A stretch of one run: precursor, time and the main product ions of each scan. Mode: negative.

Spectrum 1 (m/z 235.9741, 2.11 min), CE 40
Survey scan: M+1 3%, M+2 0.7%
59.0139[1000]
60.0174[16]
191.9842[83]
208.9504[28]
235.9740[49]

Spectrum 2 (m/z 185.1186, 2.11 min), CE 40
80.9633[227]
185.1188[1000]

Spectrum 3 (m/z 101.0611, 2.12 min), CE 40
99.9260[1000]
100.9261[490]
100.9338[311]
101.0250[38]
101.0611[805]

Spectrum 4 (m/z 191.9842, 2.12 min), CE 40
59.0140[1000]
60.0170[14]
90.9237[26]
99.9262[14]
107.9266[66]
140.8755[14]
149.9372[17]
150.9350[22]
151.1307[16]
191.9842[23]

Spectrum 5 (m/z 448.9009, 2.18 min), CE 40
85.3468[887]
87.9481[796]
175.1108[858]
222.5044[1000]
268.6901[958]
317.7646[857]

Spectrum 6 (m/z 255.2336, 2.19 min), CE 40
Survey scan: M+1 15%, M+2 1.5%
63.8076[11]
255.2336[1000]

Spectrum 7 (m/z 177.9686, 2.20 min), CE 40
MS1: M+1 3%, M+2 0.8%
59.0140[1000]
90.9238[38]
91.9216[10]
91.9317[25]
151.9527[30]
177.9686[23]

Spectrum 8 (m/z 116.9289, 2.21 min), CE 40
99.9261[334]
100.9262[25]
116.9288[1000]

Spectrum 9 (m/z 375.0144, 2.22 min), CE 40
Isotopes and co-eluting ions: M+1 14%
59.0140[1000]
66.2275[727]
122.1109[846]
145.0009[776]

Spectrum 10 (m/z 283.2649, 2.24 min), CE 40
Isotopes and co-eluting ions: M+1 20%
283.1700[9]
283.2647[1000]
283.3217[6]
283.3394[13]

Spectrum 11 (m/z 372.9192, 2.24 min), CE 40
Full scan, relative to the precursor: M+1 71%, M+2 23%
50.1238[179]
56.2350[174]
59.0140[1000]
69.8179[197]
77.4470[164]
91.9209[174]
110.2477[175]
126.1249[166]
176.3873[188]
301.6108[183]

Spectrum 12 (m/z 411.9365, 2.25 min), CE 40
59.0141[1000]
122.9397[139]
235.9742[747]
302.2776[164]
341.4174[159]

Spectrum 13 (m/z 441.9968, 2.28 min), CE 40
51.7526[996]
59.0138[910]
66.5638[942]
76.1898[1000]
78.3163[963]
78.9736[872]
90.2073[918]
99.3208[833]
203.0371[934]

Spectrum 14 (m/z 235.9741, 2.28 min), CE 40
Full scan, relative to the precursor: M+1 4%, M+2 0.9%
59.0140[1000]
60.0174[16]
191.9845[76]
208.9510[30]
235.9741[48]

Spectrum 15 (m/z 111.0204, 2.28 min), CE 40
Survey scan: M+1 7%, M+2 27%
54.4229[158]
69.6713[166]
80.3692[173]
87.8289[161]
93.7358[157]
103.2681[168]
111.0202[1000]

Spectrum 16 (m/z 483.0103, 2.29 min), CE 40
59.0142[1000]
62.0458[585]
109.9566[598]
129.8965[585]
137.0476[657]
283.8179[587]
290.8886[587]
309.3427[576]

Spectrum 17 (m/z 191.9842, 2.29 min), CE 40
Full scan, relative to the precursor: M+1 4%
58.0320[16]
59.0140[1000]
90.9238[26]
99.9264[22]
101.1322[22]
107.9266[67]
128.1248[16]
150.9352[26]

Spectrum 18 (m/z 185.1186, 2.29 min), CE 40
99.9263[239]
185.1187[1000]

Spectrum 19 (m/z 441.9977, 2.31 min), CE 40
59.0140[934]
74.0193[470]
85.0258[500]
200.9189[547]
265.0374[1000]
284.8954[572]
299.0776[498]

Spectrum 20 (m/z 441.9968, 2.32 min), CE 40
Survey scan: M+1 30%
59.0138[1000]
78.9592[580]
131.1450[489]
265.0383[880]
351.2348[489]

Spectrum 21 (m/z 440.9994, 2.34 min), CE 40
50.4123[885]
66.2776[898]
102.1813[980]
115.5425[1000]
336.3636[935]

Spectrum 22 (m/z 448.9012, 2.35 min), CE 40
116.1078[602]
302.2651[606]
302.3066[1000]
320.3224[610]

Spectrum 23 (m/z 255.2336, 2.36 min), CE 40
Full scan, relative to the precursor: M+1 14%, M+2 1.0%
255.2336[1000]
255.2997[12]

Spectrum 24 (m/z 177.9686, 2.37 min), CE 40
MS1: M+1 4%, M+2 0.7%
59.0140[1000]
90.9238[35]
91.9319[22]
151.9529[28]
177.9687[22]

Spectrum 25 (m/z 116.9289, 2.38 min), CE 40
99.9260[334]
100.9262[23]
116.9288[1000]

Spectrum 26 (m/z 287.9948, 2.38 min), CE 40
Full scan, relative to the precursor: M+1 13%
55.4045[80]
55.4255[90]
59.0140[1000]
65.8418[104]
82.4479[76]

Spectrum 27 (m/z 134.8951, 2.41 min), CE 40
92.0257[120]
99.9256[68]
134.8950[1000]

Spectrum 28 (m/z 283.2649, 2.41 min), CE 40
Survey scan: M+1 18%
70.8153[10]
283.2646[1000]

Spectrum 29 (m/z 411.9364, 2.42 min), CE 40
57.8941[126]
59.0140[1000]
65.9794[144]
92.9938[133]
234.9758[158]
235.9741[640]
302.2794[171]

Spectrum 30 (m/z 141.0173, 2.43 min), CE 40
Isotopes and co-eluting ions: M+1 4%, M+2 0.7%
59.0140[1000]
78.0225[86]
113.9261[114]
117.1079[107]

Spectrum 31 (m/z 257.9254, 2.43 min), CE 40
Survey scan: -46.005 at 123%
199.1585[724]
216.1140[791]
229.9284[1000]
242.0493[721]

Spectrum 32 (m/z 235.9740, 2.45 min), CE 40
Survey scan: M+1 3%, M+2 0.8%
59.0140[1000]
60.0175[18]
191.9845[85]
208.9509[27]
235.9742[50]

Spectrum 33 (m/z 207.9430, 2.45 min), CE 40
59.0139[1000]
69.4892[302]
89.3289[284]
95.5484[305]
118.7937[357]
148.9400[393]
200.4857[323]

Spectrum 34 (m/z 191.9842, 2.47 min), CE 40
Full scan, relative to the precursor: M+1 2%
59.0140[1000]
90.9237[21]
91.9316[23]
107.9262[33]

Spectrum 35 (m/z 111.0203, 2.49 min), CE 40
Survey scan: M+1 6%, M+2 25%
55.0188[194]
74.9708[183]
111.0204[1000]

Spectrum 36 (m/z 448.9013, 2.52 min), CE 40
63.0526[574]
73.0089[658]
73.0723[630]
101.1323[583]
157.8804[556]
172.9522[605]
302.2886[717]
346.8708[1000]
364.8782[883]

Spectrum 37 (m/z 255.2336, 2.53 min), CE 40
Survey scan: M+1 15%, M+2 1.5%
255.1680[12]
255.2335[1000]

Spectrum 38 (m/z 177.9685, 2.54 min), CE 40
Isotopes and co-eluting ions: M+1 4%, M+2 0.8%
59.0140[1000]
90.9240[41]
91.9216[10]
91.9313[28]
151.9532[28]
177.9693[20]

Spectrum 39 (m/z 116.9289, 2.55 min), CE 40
99.9260[340]
100.9262[20]
116.9288[1000]

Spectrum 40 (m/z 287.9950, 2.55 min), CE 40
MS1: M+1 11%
59.0140[1000]
74.1795[71]
80.9651[87]
101.5607[77]
227.9723[86]

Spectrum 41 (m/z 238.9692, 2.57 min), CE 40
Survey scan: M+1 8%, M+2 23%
59.0140[1000]
116.9289[657]
117.9286[43]
142.9253[179]
154.0624[46]
176.8958[109]
194.9065[521]
195.9053[46]
220.9023[89]
238.9688[55]

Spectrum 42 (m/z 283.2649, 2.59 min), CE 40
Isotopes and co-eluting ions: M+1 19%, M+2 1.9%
283.2648[1000]
283.3420[12]

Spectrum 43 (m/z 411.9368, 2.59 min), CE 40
59.0140[1000]
68.0059[97]
161.0337[91]
235.9749[452]
354.3257[108]
405.4321[111]

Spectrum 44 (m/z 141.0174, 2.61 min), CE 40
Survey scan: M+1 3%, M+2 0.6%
56.0221[96]
59.0140[1000]
64.0554[118]
95.9491[107]

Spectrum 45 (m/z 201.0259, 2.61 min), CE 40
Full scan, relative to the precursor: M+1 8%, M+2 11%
59.0140[1000]
99.9261[479]
100.9258[29]
157.0359[55]
158.8938[67]
159.0156[35]
159.8942[50]
201.0265[142]

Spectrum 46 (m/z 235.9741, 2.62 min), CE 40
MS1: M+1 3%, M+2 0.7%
59.0140[1000]
60.0173[17]
191.9843[87]
208.9510[28]
235.9742[52]

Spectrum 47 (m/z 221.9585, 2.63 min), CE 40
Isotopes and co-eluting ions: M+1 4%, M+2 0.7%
52.7433[38]
59.0140[1000]
60.2121[43]
62.5994[44]
70.5929[54]
78.5167[37]
90.9238[51]
177.9685[586]

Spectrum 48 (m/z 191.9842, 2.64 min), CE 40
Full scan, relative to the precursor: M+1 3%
59.0140[1000]
75.8761[15]
90.9240[21]
99.9263[31]
105.8612[17]
107.9269[71]
150.9348[18]
172.9374[16]

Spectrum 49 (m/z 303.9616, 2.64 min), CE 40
104.0437[882]
105.8316[726]
114.1613[824]
127.5214[983]
169.0387[1000]

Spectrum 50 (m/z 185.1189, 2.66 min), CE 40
59.0143[237]
185.1192[1000]

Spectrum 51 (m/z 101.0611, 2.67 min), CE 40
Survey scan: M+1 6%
99.9261[705]
100.9262[520]
100.9339[196]
101.0245[79]
101.0611[1000]

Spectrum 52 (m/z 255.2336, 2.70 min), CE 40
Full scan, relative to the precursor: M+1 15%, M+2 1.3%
255.1679[12]
255.2336[1000]
255.3187[6]

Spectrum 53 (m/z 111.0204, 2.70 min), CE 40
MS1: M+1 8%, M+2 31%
100.0398[234]
111.0203[1000]

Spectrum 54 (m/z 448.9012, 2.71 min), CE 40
142.0655[391]
199.9908[402]
257.9140[453]
302.2932[1000]
321.3382[432]
346.8745[422]

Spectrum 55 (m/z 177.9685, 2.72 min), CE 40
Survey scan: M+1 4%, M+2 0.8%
59.0140[1000]
90.9238[43]
91.9214[11]
91.9315[28]
151.9530[28]
177.9682[15]

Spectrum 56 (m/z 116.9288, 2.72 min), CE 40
99.9261[331]
100.9263[18]
116.9288[1000]

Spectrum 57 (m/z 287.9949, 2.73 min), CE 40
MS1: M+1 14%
55.2128[80]
59.0140[1000]
59.8651[79]
79.3055[82]
105.2022[87]
193.7859[99]

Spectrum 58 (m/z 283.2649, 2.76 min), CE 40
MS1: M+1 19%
283.1870[9]
283.2648[1000]
283.3217[7]
283.3384[8]

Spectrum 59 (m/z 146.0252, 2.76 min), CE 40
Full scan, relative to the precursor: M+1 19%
74.0771[78]
146.0251[1000]

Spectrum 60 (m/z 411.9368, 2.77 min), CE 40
59.0140[1000]
234.8681[160]
234.9760[154]
235.9743[694]
240.8528[146]

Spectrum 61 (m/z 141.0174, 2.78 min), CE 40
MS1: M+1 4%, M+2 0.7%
59.0140[1000]
113.9267[99]
141.0184[106]

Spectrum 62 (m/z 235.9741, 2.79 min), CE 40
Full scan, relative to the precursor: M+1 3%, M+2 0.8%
59.0140[1000]
60.0174[18]
191.9845[80]
208.9510[26]
235.9741[51]

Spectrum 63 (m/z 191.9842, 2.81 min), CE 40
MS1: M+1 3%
59.0140[1000]
59.9513[18]
76.9519[15]
90.9239[20]
99.9260[25]
107.9265[64]
149.9377[18]
174.9010[18]

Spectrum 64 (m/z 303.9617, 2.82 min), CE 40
76.8048[753]
96.2054[1000]
114.2868[823]
139.8362[853]
147.2159[840]
172.9537[818]
206.7721[829]

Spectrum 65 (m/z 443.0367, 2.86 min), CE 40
55.8974[118]
89.0966[126]
135.0316[1000]
136.0512[141]
141.9121[145]
264.1443[135]
267.0742[645]

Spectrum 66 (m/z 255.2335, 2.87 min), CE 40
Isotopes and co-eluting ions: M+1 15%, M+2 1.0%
63.8076[10]
255.2336[1000]

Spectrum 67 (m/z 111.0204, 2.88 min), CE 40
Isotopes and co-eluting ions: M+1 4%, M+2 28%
74.9294[207]
111.0201[1000]

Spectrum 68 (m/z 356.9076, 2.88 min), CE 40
59.0140[1000]
70.9982[413]
133.8214[387]
135.9574[521]
218.8864[387]
302.2863[577]
328.9099[411]

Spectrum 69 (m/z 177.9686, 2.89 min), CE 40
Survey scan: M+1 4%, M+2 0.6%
59.0140[1000]
90.9238[46]
91.9216[15]
91.9316[29]
151.9535[21]
177.9687[21]

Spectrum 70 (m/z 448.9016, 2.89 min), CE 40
68.2809[957]
75.6511[974]
88.1639[854]
346.8742[1000]
400.9069[938]

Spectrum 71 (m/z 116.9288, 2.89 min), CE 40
99.9260[347]
100.9262[20]
116.9288[1000]

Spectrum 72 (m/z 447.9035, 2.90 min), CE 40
72.5979[773]
80.9649[1000]
95.4994[761]
106.0169[981]
119.3189[761]
359.2862[914]

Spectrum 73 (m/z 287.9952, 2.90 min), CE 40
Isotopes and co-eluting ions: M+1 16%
59.0140[1000]
78.8789[75]
252.7420[94]
278.9422[83]

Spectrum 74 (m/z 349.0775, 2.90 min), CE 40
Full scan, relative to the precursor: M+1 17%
94.9588[107]
135.0317[1000]
147.8771[106]
267.0744[735]
332.3108[107]

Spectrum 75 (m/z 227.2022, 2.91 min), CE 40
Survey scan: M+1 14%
59.5821[39]
227.2019[1000]

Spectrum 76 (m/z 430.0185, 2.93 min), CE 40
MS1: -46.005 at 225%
73.0703[255]
135.0318[1000]
267.0751[418]
326.0070[418]

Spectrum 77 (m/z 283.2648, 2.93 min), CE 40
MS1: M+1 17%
70.8154[11]
283.2648[1000]

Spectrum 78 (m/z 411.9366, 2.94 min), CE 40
59.0141[1000]
104.0125[154]
116.9285[193]
187.8298[146]
197.8749[144]
235.9743[675]
302.2896[307]

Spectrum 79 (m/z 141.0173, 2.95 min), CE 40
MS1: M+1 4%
51.1855[109]
53.8430[126]
59.0141[1000]
73.8598[141]
82.1776[143]

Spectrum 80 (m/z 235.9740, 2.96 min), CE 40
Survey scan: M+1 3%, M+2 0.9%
59.0140[1000]
60.0173[17]
191.9845[82]
208.9508[28]
235.9739[46]

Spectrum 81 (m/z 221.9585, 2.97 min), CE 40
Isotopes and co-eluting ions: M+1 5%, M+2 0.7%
59.0140[1000]
87.8880[46]
91.9317[48]
177.9685[599]

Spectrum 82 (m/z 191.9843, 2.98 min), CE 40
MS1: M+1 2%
57.9302[15]
59.0140[1000]
90.9234[23]
107.9268[69]
174.9010[29]

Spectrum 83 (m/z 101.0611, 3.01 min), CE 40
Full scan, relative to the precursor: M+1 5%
59.9620[44]
101.0611[1000]

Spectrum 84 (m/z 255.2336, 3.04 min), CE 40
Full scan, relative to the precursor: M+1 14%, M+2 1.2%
255.1493[6]
255.2336[1000]
255.2983[14]

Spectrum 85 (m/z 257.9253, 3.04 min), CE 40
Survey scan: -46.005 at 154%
109.1467[852]
169.9083[907]
229.9302[1000]

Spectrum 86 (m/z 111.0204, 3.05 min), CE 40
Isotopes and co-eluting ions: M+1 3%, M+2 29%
73.0618[233]
111.0204[1000]

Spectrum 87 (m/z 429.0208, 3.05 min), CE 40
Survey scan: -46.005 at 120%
113.1435[322]
135.0318[1000]
177.8220[317]
383.0102[502]

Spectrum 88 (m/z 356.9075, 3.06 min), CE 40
59.0141[1000]
71.0108[309]
135.9573[414]
177.9680[589]
302.0374[327]
302.2926[593]

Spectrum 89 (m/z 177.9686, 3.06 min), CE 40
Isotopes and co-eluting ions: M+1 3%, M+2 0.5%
59.0140[1000]
90.9238[41]
91.9217[13]
91.9317[29]
107.9266[11]
133.9787[11]
151.9532[28]
177.9691[18]

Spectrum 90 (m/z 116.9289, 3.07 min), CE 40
99.9261[347]
100.9262[17]
116.9288[1000]

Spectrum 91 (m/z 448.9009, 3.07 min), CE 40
53.0149[805]
118.1550[714]
149.1126[859]
168.1062[732]
224.1770[800]
321.3500[858]
346.8666[1000]

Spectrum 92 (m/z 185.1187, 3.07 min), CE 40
97.1167[158]
185.1190[1000]

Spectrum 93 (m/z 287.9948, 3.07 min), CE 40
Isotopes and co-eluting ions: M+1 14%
59.0140[1000]
107.5834[95]
126.3208[97]
202.4562[106]
204.8516[120]
248.1220[113]

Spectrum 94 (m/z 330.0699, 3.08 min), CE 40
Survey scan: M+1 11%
53.5894[1000]
60.9221[695]
69.6162[792]
75.3452[823]
78.5565[685]
100.9321[675]
231.9944[954]
262.6603[831]

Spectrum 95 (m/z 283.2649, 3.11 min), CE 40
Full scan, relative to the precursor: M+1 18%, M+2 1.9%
283.1898[13]
283.2648[1000]

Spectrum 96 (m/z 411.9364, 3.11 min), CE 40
59.0141[1000]
59.8904[158]
116.9289[235]
139.0161[153]
177.8006[192]
235.9739[708]
302.3020[190]

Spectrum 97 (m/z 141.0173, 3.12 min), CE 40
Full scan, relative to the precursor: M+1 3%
59.0139[1000]
74.9838[107]
129.8959[120]

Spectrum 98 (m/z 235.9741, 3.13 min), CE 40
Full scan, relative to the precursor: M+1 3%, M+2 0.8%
59.0140[1000]
60.0174[19]
191.9844[76]
208.9508[27]
235.9742[53]

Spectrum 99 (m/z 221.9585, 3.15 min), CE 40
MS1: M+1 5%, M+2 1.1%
53.4055[51]
59.0140[1000]
68.1229[59]
72.4230[45]
151.9530[88]
177.9684[659]

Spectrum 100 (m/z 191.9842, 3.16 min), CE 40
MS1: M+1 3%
59.0140[1000]
67.0718[25]
90.9233[25]
107.9264[83]
147.1060[18]
174.9016[41]

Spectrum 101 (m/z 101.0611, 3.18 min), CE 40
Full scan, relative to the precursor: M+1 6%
68.9986[53]
101.0611[1000]

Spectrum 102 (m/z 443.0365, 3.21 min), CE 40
97.9243[30]
135.0316[1000]
267.0743[544]
383.0168[252]

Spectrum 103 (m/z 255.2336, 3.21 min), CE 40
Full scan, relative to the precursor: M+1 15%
63.8076[11]
255.2335[1000]

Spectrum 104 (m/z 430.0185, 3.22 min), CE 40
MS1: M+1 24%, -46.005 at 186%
135.0315[1000]
267.0763[581]
329.0749[315]
384.0121[541]

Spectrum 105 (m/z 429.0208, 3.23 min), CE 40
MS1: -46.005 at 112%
135.0317[1000]
167.0597[231]
412.4753[233]
424.9867[234]

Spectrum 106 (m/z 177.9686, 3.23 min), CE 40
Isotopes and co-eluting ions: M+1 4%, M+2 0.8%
59.0140[1000]
90.9239[45]
91.9317[27]
151.9534[21]
177.9688[16]

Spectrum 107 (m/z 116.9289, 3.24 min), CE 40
99.9260[340]
100.9261[17]
116.9288[1000]

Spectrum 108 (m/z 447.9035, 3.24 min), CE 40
54.4016[958]
157.7751[851]
166.8823[791]
361.3097[1000]
437.7372[924]

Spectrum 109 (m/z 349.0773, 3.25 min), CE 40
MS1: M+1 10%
60.4557[82]
63.6004[88]
131.1318[101]
135.0315[1000]
267.0739[940]

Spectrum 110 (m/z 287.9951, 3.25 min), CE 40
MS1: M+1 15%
59.0140[1000]
101.1334[125]
159.8132[115]
165.0365[103]

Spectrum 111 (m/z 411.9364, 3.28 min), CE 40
59.0140[1000]
110.8630[181]
216.1790[161]
235.9747[658]

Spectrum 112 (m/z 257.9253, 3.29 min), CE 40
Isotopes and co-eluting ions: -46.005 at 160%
64.0520[812]
66.0871[806]
83.0654[782]
128.8676[833]
137.0851[763]
153.9140[1000]
228.0486[926]

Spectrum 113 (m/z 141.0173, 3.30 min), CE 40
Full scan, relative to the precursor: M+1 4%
59.0140[1000]
107.9567[123]

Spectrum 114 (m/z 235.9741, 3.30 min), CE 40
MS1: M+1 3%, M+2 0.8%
59.0140[1000]
60.0174[17]
191.9845[76]
208.9510[29]
235.9742[51]

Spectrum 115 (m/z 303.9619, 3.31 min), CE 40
50.0428[988]
85.0831[935]
213.9412[1000]
232.8588[897]

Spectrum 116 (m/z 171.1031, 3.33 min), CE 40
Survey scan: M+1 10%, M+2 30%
127.1132[80]
171.1031[1000]

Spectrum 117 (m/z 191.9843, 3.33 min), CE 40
59.0140[1000]
107.9266[64]
125.0153[20]
174.9015[36]

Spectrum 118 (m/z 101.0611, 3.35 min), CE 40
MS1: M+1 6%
59.9811[38]
101.0611[1000]

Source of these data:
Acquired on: Thermo Q Exactive HF hybrid Orbitrap
Run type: pooled QC
This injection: material: Brain cortex; chromatography: Reversed phase; Thermo Hypersil GOLD aQ (100 x 2.1mm,1.9um)
Project: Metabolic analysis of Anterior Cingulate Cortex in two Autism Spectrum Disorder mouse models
